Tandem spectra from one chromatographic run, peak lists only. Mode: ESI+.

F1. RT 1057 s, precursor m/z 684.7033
strong:
428.9943
medium:
354.9877	429.9919
weak:
357.0067	358.8516	360.1122	363.2930	375.1923	430.9634

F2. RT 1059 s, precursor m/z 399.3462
strong:
147.0520	217.0169	296.2930	300.0627	311.2976	329.2270	397.3151
medium:
115.0417	142.0220	142.8778	192.9673	216.1155	239.8918	245.9543	288.2329	299.2057	300.2906	306.0844	311.0888	340.2484	352.1058	352.2770	353.9939	355.0141	359.0850	369.7590	374.7293	380.1784	383.2970	390.3232

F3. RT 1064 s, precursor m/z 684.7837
strong:
429.0107
medium:
354.9999	429.9890	430.9908
weak:
268.9082	355.9825	358.9377	360.0002	360.3390	428.4193

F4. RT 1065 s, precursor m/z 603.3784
strong:
265.2314
medium:
189.1984	215.0457	247.2567	277.1155	279.2698	287.3038	293.1421	323.1609	389.2496	459.4764	487.3873	521.1104	527.4198	529.3947	541.3048	543.1411	545.3301	546.4401	553.7473	556.3678	557.2417	558.1982	575.4818	578.4889	579.4937	579.7175	582.1175	584.0576	584.3920	585.5502	586.0949	586.4379	589.3009	593.2693	601.4320

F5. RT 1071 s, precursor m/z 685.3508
strong:
429.0125	429.9969
medium:
355.0297	431.0013
weak:
355.9930	358.9205	361.0461	361.9795	374.4372	375.2906	393.4713	428.4676	515.2631	666.2938

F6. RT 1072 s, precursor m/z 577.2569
strong:
575.3618
medium:
177.1449	221.0439	263.1545	265.1793	269.1135	313.3535	314.2489	319.1440	321.2173	339.1736	340.3087	355.0531	393.0856	440.1792	503.5143	517.3358	540.1471	546.9286	549.3646	556.8829	557.6884	558.4301	559.0408	568.1568	569.6533	570.4014
weak:
241.0525	337.3327	434.7094	446.0217	446.7207	530.2722	553.6309	556.0774	559.3125

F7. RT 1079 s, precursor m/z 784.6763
strong:
501.2661	502.3188	503.3788	504.2544	527.2559	599.3525	602.5422	603.5563	682.4559
medium:
261.0969	473.2070	486.3656	499.3066	505.3007	529.2437	600.4570	601.4127	603.0504	604.4635	619.3343	631.1841	678.3651	679.4609	680.4319	728.8057	738.8128	739.3846	742.8373	763.4137	763.6970	764.3674	770.7092	776.5645	778.7407	781.8493	782.5033

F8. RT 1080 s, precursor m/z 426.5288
strong:
128.0566	145.1387	147.0691	157.0365	159.0800	161.1015	173.1382	185.0669	197.1052	211.0947	253.1078	327.2169	380.2475	394.2401
medium:
123.1376	131.1046	143.0502	149.1033	160.0617	171.0996	172.0738	175.0798	186.1725	200.1173	213.0746	215.1059	227.1430	255.1047	267.1235	270.1679	298.2083	338.2697	363.1854	395.3114	396.2707	407.1892

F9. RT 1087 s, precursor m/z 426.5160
strong:
133.1464	135.1068	145.0782	147.0731	159.0939	171.0782	173.0938	175.1304	183.1195	185.1282	187.2032	188.1283	199.0932	200.0656	211.0800	225.0251	239.1188	253.1487	270.1275	323.2835	327.1929	337.3079	363.2639	380.3245	381.3604	394.3109	396.9572
medium:
149.1451	157.0928	178.1454	186.1080	213.0984	271.1841	310.1665	312.1631	383.8045

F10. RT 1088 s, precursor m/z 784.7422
strong:
501.2816	505.2920	527.2792	529.3095	685.5049	723.2761	745.5272	763.7405	765.6324	767.3155	773.7133	775.6154
medium:
343.1652	383.1738	497.2629	571.2734	599.4176	600.4151	600.6987	601.3867	627.5537	641.5533	642.1676	654.2753	673.7408	674.8387	684.7777	688.1589	697.7926	738.3867	741.3066	742.0866	745.1431	747.5427	763.2650	782.4242

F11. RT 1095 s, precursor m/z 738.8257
strong:
456.3191	474.3713	482.3484
medium:
236.1403	457.3291	458.3164	475.3580	483.2786	500.3210
weak:
377.1526	395.3615	399.0920	412.4348	457.4831	467.2446	476.3968	484.5363	501.4180	588.8343	599.3726	637.4118	640.4128	675.4195	681.1512	681.6445	688.8665	691.3456	692.4858	693.8013	715.9066	719.4424	720.6259

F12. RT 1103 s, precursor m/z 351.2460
strong:
251.8890	256.9677	257.9391	268.9927	272.0521	273.9224	274.9839	290.3417	299.9154	334.1051
medium:
198.2094	218.0233	266.9681	269.9281	272.8073	272.9631	274.2794	278.0218	289.9593	291.1919	291.7789	293.1468	297.9594	298.9337	306.3018	313.9599	318.1733	320.0217	322.8788	329.2103	330.0908	332.0837	333.0308	337.2404	339.8656	348.4127

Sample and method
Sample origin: Fungi
MS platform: amaZon X
Preparation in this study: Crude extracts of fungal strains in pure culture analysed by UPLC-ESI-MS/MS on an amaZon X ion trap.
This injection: method: UPLC-ESI-MS/MS, amaZon X; setting: root endosphere isolate; material: crude extract of pure fungal culture
Dataset: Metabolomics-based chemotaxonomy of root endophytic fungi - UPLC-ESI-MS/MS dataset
